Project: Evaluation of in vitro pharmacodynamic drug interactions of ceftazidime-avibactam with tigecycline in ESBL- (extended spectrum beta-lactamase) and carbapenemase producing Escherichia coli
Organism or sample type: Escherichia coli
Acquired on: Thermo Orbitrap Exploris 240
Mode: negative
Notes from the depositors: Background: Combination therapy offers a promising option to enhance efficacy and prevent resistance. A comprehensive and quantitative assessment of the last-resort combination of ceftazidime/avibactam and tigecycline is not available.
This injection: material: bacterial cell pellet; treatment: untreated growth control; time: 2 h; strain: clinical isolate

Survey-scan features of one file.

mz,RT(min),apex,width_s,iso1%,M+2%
322.9301,14.59,4.8e5,4,-,-
205.0355,14.59,4.7e5,6,8,-
226.9421,14.59,4.2e5,4,4,-
272.8834,14.59,3.8e5,17,-,-
266.9005,14.59,3.1e5,3,-,-
65.0146,14.59,2.1e5,11,-,-
192.9116,14.59,1.6e5,9,-,-
334.9579,14.59,1.5e5,4,-,-
106.0412,14.59,1.5e5,3,-,-
236.9882,14.59,1.4e5,6,-,-
188.9573,14.59,1.0e5,8,-,-
414.0450,14.59,9.0e4,3,-,-
156.9366,14.59,8.4e4,4,-,-
175.0250,14.59,7.5e4,10,-,-
228.0516,14.60,3.0e5,6,10,-
442.0176,14.60,1.4e5,10,12,-
148.9647,14.60,8.5e4,4,-,-
137.0278,14.60,7.9e4,17,-,-
304.0611,14.60,7.5e4,6,-,-
61.0182,14.61,1.9e6,5,-,-
246.0621,14.61,7.5e5,6,9,-
119.0172,14.64,2.4e5,26,-,-
61.0182,14.66,2.0e6,6,-,-
73.0296,14.66,4.5e5,8,-,-
482.9617,14.66,2.5e5,11,13,-
141.0172,14.69,1.7e6,3,-,-
325.0840,14.69,1.6e5,9,17,11
346.0273,14.69,7.4e4,31,-,-
172.9581,14.70,6.1e5,36,-,-
233.1216,14.70,3.2e5,11,-,-
145.0984,14.70,2.6e5,9,7,-
150.1152,14.71,1.8e5,9,-,-
209.0772,14.71,8.9e4,12,-,-
236.0962,14.71,8.3e4,9,-,-
325.2263,14.71,7.5e4,8,-,-
146.9662,14.72,6.5e5,9,-,-
249.0956,14.72,9.6e4,11,-,-
61.0182,14.73,1.9e6,3,-,-
65.0146,14.73,2.1e5,13,-,-
133.0165,14.73,8.2e4,3,-,-
61.0182,14.77,1.8e6,2,-,-
73.0296,14.79,4.4e5,3,-,-
61.0182,14.80,1.9e6,2,-,-
60.0196,14.80,8.4e4,5,-,-
630.1039,14.82,1.1e5,6,51,-
175.0250,14.82,6.8e4,6,-,-
61.0182,14.83,2.0e6,3,-,-
579.0272,14.83,1.1e6,6,17,4
289.0102,14.83,2.1e5,6,19,-
601.0093,14.83,1.6e5,7,23,-
616.9831,14.83,6.9e4,6,25,-
402.9956,14.84,2.8e5,7,10,-
300.0011,14.84,1.0e5,6,-,-
638.9649,14.84,7.7e4,6,26,-
116.9287,14.85,4.4e5,19,-,-
622.9909,14.85,6.8e4,7,-,-
61.0181,14.86,1.9e6,3,-,-
61.0182,14.87,1.9e6,3,-,-
73.0296,14.87,4.6e5,4,-,-
106.0412,14.90,1.7e5,4,-,-
68.0143,14.90,1.2e5,107,-,-
146.9662,14.92,6.7e5,11,-,-
61.0182,14.93,1.9e6,5,-,-
133.0144,14.97,2.0e6,3,-,-
141.0172,14.98,1.7e6,5,-,-
61.0181,15.00,1.9e6,4,-,-
106.0412,15.00,1.8e5,3,-,-
355.9785,15.01,8.9e4,31,-,-
116.9287,15.03,5.0e5,10,-,-
73.0296,15.04,4.9e5,9,-,-
763.6965,15.06,2.4e5,6,51,-
112.9374,15.06,7.4e4,6,-,-
273.8833,15.11,7.9e4,60,16,-
116.9287,15.13,5.7e5,14,-,-
61.0182,15.14,2.0e6,9,-,-
617.6455,15.14,2.6e5,8,54,-
644.6101,15.14,7.3e4,9,58,-
119.0172,15.15,2.6e5,74,-,-
66.2413,15.15,1.1e5,4,-,-
61.0183,15.16,2.0e6,3,-,-
134.8948,15.16,4.5e5,12,-,-
191.0200,15.16,4.0e5,6,6,-
614.6413,15.16,4.0e5,7,46,-
66.1856,15.16,2.9e5,7,-,-
205.0356,15.16,2.7e5,6,7,-
625.6324,15.16,2.6e5,7,49,-
136.8919,15.16,1.3e5,33,-,-
606.6548,15.17,8.0e5,7,46,-
306.0768,15.17,1.4e5,12,15,-
628.6364,15.17,1.3e5,8,53,-
236.9882,15.17,6.8e4,4,-,-
180.9238,15.17,6.8e4,66,-,-
220.9712,15.18,1.8e5,13,-,-
607.6577,15.18,1.3e5,7,-,-
636.6232,15.18,1.3e5,10,66,-
61.0182,15.19,2.0e6,2,-,-
73.0296,15.19,4.5e5,4,-,-
89.0245,15.19,4.1e5,51,-,-
61.0182,15.21,2.0e6,5,-,-
855.7136,15.21,7.2e4,7,90,-
